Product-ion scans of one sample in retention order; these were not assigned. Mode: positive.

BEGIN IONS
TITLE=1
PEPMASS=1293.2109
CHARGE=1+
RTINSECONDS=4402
680.634 782
681.745 350
708.869 974
709.843 747
820.244 270
1041.873 414
1083.009 237
1219.330 228
1231.507 283
1239.348 216
1249.465 236
1264.420 237
1276.401 999
1277.599 212
END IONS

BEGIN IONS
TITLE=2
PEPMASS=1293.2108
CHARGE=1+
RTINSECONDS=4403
666.827 103
680.686 689
682.437 112
706.709 139
708.739 999
969.948 80
1042.121 169
1061.245 97
1135.375 178
1205.231 98
1257.451 78
1274.512 134
1275.434 731
1276.365 145
END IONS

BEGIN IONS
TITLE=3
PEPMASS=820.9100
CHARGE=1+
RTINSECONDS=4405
507.741 75
535.798 91
562.866 129
563.828 278
591.880 97
802.212 999
803.220 151
END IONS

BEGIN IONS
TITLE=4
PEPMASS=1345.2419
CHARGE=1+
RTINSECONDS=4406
634.726 172
639.823 213
709.848 181
742.994 382
759.819 224
769.839 212
784.833 785
785.786 999
1008.277 217
1216.375 162
1227.792 197
1244.716 177
1310.536 221
1328.555 741
END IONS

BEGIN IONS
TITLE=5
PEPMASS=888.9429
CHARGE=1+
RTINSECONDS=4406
295.279 117
323.361 235
566.800 304
589.672 111
594.792 212
604.757 298
606.702 110
622.826 304
835.978 166
852.913 115
854.048 578
869.999 117
871.068 999
871.970 979
END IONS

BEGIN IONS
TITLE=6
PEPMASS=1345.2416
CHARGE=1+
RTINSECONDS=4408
665.865 110
668.185 80
680.688 109
709.708 109
758.678 156
784.834 999
786.943 96
1019.319 87
1248.523 80
1271.252 112
1286.517 96
1309.410 77
1326.876 108
1327.733 221
END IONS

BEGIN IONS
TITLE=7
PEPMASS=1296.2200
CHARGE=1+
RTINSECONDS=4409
491.541 266
708.840 357
709.888 999
734.691 683
735.820 524
736.886 464
737.861 378
763.763 336
850.931 257
1044.147 290
1083.996 349
1208.512 243
1222.041 371
1278.337 960
END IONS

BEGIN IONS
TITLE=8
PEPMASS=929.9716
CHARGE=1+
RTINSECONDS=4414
603.718 44
604.681 82
605.694 58
606.644 107
628.455 107
629.635 100
630.592 220
632.683 41
874.017 59
894.017 75
895.060 85
911.088 80
912.089 591
913.002 999
END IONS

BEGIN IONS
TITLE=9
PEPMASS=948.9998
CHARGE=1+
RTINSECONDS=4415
537.628 102
551.688 357
565.586 175
577.709 152
579.716 215
605.617 100
647.774 946
649.813 577
661.830 229
675.696 999
677.905 96
689.822 114
931.174 207
932.128 237
END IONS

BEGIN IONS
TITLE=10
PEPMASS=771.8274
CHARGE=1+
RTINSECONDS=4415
463.719 85
474.695 115
519.736 109
533.723 90
547.712 79
561.683 91
645.839 111
659.848 85
673.958 79
687.958 95
701.887 99
715.981 116
745.077 109
753.954 999
END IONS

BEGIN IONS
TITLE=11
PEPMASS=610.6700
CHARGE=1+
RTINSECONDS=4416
591.859 999
592.818 157
END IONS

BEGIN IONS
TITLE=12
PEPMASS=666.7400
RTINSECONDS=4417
647.992 999
649.017 128
END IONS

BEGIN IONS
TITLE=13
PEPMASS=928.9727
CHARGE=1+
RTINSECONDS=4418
577.671 57
601.666 49
603.587 211
605.662 317
627.630 135
629.633 500
631.663 77
872.087 82
872.996 178
893.021 52
894.053 253
910.141 109
911.260 715
912.073 999
END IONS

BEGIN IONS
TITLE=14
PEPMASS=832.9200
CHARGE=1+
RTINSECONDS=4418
282.315 23
296.330 26
352.393 19
506.565 13
520.580 134
524.575 13
534.596 22
548.613 26
562.628 29
576.643 168
580.636 15
590.659 122
814.909 144
832.920 999
END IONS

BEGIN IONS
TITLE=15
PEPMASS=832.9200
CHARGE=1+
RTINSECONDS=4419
520.801 170
548.618 58
576.776 201
590.840 140
798.046 73
815.004 999
815.996 465
END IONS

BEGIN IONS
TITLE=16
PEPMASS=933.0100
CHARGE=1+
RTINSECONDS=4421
549.605 183
577.721 345
603.605 200
605.716 574
607.799 125
631.783 620
632.719 205
633.651 999
659.670 458
661.832 190
687.855 164
897.988 414
915.135 409
916.106 825
END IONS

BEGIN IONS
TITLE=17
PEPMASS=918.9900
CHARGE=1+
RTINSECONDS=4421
90.949 17
97.101 19
109.101 16
175.111 16
203.143 41
302.242 19
380.058 17
514.684 16
594.655 35
617.539 19
650.724 33
665.707 17
900.986 42
918.997 999
END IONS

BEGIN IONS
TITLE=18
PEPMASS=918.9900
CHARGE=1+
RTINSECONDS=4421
563.786 130
591.691 96
593.746 66
594.846 137
605.731 60
619.692 226
645.756 93
650.874 85
866.217 155
883.318 69
884.119 999
900.193 161
901.092 564
902.124 820
END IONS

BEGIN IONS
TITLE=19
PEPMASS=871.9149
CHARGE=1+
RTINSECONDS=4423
665.786 41
812.009 45
814.058 164
816.096 52
822.083 49
830.113 75
836.009 130
840.064 85
853.101 148
854.066 999
854.986 127
END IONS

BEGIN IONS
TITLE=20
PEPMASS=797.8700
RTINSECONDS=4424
664.975 44
665.956 382
666.839 999
667.548 45
779.975 44
END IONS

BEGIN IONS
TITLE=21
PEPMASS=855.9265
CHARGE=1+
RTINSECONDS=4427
588.777 56
599.451 53
603.801 53
645.885 53
687.855 51
729.930 65
771.819 102
796.020 67
798.027 319
813.912 123
820.083 91
837.148 102
838.018 999
839.044 252
END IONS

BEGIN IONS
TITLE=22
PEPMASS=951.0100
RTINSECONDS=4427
592.714 185
649.725 689
650.713 175
651.723 281
676.783 217
677.758 416
678.766 213
679.826 270
820.092 460
834.169 148
895.119 141
932.113 362
933.075 999
934.097 464
END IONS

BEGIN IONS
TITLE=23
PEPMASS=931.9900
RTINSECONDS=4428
603.650 245
604.677 324
605.788 121
606.781 215
607.835 91
629.744 169
630.702 341
631.688 430
632.697 783
660.806 106
897.140 356
913.260 281
914.196 715
915.060 999
END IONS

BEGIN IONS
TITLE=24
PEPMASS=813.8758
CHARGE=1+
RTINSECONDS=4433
184.062 171
519.619 98
547.780 109
575.772 95
603.746 120
645.859 108
673.761 109
687.845 108
715.992 124
730.144 96
743.906 115
755.922 148
758.028 132
795.973 999
END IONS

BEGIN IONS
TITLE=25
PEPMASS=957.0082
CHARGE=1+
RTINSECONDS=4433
632.624 44
656.806 46
658.783 115
660.644 42
898.220 58
900.298 47
913.652 45
922.146 144
923.128 103
939.179 245
940.153 999
941.120 723
END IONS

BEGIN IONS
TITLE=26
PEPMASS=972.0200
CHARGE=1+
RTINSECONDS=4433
577.662 81
603.715 120
687.734 103
689.697 196
715.796 288
912.272 84
914.085 86
915.060 232
916.000 179
936.184 130
937.098 94
953.121 250
954.087 999
955.142 773
END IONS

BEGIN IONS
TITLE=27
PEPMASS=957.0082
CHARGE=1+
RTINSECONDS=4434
603.645 50
633.692 45
655.870 61
657.742 136
883.139 49
897.262 54
899.201 53
901.113 74
921.189 99
922.078 72
925.213 55
938.182 186
939.202 999
940.143 549
END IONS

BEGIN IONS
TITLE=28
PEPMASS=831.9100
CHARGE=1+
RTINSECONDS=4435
733.952 241
814.056 439
814.956 999
END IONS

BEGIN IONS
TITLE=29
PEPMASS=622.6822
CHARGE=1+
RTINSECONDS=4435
258.282 59
282.325 214
285.220 54
298.360 97
300.372 999
310.337 49
323.361 45
338.414 73
354.420 122
356.432 52
534.721 90
566.721 52
576.732 101
604.813 215
END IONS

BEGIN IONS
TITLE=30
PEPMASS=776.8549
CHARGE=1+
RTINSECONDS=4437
272.299 141
300.300 289
356.441 68
594.914 41
730.973 61
759.022 413
759.923 999
END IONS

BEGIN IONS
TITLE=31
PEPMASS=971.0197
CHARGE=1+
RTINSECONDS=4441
687.647 129
713.639 57
914.146 73
915.115 91
935.289 54
936.133 110
952.230 120
953.168 603
954.160 999
END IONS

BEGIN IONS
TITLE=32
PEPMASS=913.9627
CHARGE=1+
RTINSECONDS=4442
575.618 48
603.740 43
854.098 62
856.069 114
857.987 42
872.120 53
878.159 104
882.168 45
895.117 128
896.109 999
897.213 126
END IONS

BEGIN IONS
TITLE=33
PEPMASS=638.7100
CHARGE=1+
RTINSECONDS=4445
324.362 264
325.365 341
326.369 64
328.357 35
329.360 41
352.393 236
353.397 362
354.400 81
356.388 29
357.391 43
381.428 29
619.694 341
620.697 172
638.708 999
END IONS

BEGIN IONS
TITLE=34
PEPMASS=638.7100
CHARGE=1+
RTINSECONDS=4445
324.402 68
619.931 999
620.873 303
END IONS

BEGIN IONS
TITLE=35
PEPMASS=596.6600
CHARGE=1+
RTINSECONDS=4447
115.046 55
287.351 56
311.756 61
328.196 63
339.377 117
353.397 70
356.389 201
357.391 731
358.394 501
400.902 54
485.743 51
539.928 60
569.227 58
596.667 999
END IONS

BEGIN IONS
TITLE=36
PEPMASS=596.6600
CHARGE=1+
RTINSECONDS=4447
340.421 188
359.259 543
441.528 196
465.408 113
577.743 583
578.735 999
579.626 244
END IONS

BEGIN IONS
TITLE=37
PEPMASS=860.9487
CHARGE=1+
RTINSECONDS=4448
300.340 52
520.684 47
548.746 79
576.747 57
577.734 58
590.745 68
592.923 49
604.843 58
650.733 64
826.159 40
842.180 96
843.128 866
844.057 999
845.121 47
END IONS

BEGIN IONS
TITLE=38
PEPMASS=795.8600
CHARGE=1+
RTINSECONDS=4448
132.138 146
664.730 999
795.851 99
END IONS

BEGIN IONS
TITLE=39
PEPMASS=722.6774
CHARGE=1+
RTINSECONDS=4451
369.457 999
400.465 90
548.812 59
576.705 225
632.861 71
704.949 99
705.720 115
END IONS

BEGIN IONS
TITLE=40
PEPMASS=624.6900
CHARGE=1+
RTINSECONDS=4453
300.365 572
301.304 999
302.351 384
606.747 50
END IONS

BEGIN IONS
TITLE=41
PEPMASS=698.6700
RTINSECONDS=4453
369.395 99
370.433 280
371.383 141
552.762 95
553.853 165
567.748 117
580.760 326
581.709 999
638.824 125
640.347 120
662.830 84
679.897 99
680.721 359
681.665 306
END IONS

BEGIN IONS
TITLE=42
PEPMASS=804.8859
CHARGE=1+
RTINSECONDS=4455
272.327 62
296.362 147
300.345 999
787.083 701
788.181 61
END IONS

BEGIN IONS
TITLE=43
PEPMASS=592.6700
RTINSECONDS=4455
338.427 999
462.676 441
END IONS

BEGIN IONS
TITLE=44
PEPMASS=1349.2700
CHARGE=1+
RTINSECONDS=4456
694.717 147
708.796 160
736.810 999
737.817 215
738.872 228
762.908 359
764.938 881
765.818 123
1289.435 362
1290.546 161
1313.677 165
1314.684 127
1331.342 971
1332.640 181
END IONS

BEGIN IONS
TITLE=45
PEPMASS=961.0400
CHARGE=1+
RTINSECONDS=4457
549.685 61
577.611 304
605.656 149
633.677 93
659.657 81
661.746 443
687.748 278
689.791 110
908.108 132
925.405 113
926.055 863
942.148 90
943.323 403
944.130 999
END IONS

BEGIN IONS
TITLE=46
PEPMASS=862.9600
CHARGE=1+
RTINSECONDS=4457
549.747 143
563.599 207
577.823 136
578.836 104
590.750 108
591.802 115
595.817 112
605.805 104
606.756 108
844.118 999
845.112 992
846.132 820
END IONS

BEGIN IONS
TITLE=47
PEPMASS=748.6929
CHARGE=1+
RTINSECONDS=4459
97.070 57
184.073 999
185.075 95
252.994 52
366.355 58
368.388 78
510.235 59
520.579 128
576.643 91
644.116 57
702.796 115
END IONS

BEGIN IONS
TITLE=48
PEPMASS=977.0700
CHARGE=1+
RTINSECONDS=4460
577.618 49
677.824 89
703.772 56
922.032 95
941.269 105
942.303 116
958.305 51
959.217 999
960.170 77
END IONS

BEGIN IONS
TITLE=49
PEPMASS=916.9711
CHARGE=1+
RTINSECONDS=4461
592.761 48
648.900 44
649.912 41
843.150 41
864.056 150
881.237 106
882.082 999
898.231 139
899.174 626
900.134 930
END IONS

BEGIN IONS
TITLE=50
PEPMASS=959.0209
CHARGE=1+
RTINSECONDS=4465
660.711 45
907.125 113
924.383 63
925.225 999
942.180 118
943.155 329
END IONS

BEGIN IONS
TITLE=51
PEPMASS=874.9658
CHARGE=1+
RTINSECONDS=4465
562.783 258
575.563 184
590.660 220
603.731 83
618.873 208
856.273 63
857.200 999
858.152 683
END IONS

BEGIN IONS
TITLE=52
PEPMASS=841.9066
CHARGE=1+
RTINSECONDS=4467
477.712 92
547.728 90
589.745 114
603.706 111
617.750 118
631.843 90
645.821 78
659.827 101
673.916 101
688.076 107
701.965 95
715.914 80
757.937 98
823.932 999
END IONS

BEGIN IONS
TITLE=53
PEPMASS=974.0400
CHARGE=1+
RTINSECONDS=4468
648.823 63
650.855 63
676.945 58
717.005 116
717.930 71
900.387 63
916.177 60
918.275 86
927.379 55
938.386 80
939.254 617
955.276 228
956.236 726
957.166 999
END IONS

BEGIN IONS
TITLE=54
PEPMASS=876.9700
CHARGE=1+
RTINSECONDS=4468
562.842 93
563.831 179
590.957 72
591.931 135
618.980 63
619.995 159
858.282 999
859.195 134
END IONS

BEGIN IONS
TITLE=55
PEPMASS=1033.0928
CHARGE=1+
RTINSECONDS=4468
95.086 295
173.096 331
176.105 212
184.073 999
191.109 234
202.122 360
204.101 858
220.132 365
485.298 240
519.068 206
876.971 361
976.857 687
990.917 226
994.211 213
END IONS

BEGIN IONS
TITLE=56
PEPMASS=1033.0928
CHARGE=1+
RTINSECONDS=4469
220.052 92
776.993 91
935.174 102
970.222 131
973.024 116
977.138 627
980.303 85
984.026 241
997.099 173
998.197 341
1000.037 468
1014.531 158
1015.288 999
1016.159 409
END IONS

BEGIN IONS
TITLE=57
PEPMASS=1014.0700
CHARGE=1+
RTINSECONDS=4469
604.649 41
688.828 51
690.125 43
714.765 69
954.286 79
956.324 63
957.984 378
968.286 51
978.143 113
979.222 64
980.257 70
982.197 52
996.180 999
997.112 240
END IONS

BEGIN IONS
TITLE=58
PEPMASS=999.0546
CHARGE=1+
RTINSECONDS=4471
97.101 470
106.906 735
123.117 579
356.280 445
364.285 484
422.988 457
613.835 534
640.221 432
709.666 500
782.318 418
876.951 800
912.393 577
982.035 999
END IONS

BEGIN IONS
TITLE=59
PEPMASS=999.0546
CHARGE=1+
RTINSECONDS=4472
631.620 81
940.273 67
942.099 42
943.997 99
964.146 84
982.173 999
983.183 177
END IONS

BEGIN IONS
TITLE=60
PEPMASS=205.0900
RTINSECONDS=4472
95.122 57
104.046 48
123.054 49
135.126 48
148.099 165
149.137 999
159.126 102
161.206 114
163.092 329
171.118 50
176.128 106
177.055 71
187.156 503
188.244 286
END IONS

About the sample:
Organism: Homo sapiens
Acquired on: LTQ Orbitrap Velos
Sample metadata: treatment: mock infection; method: lipidomics LC-MS/MS positive mode, HSS T3 column, LTQ Orbitrap Velos; time: 48 h; material: primary human airway epithelial cells
Data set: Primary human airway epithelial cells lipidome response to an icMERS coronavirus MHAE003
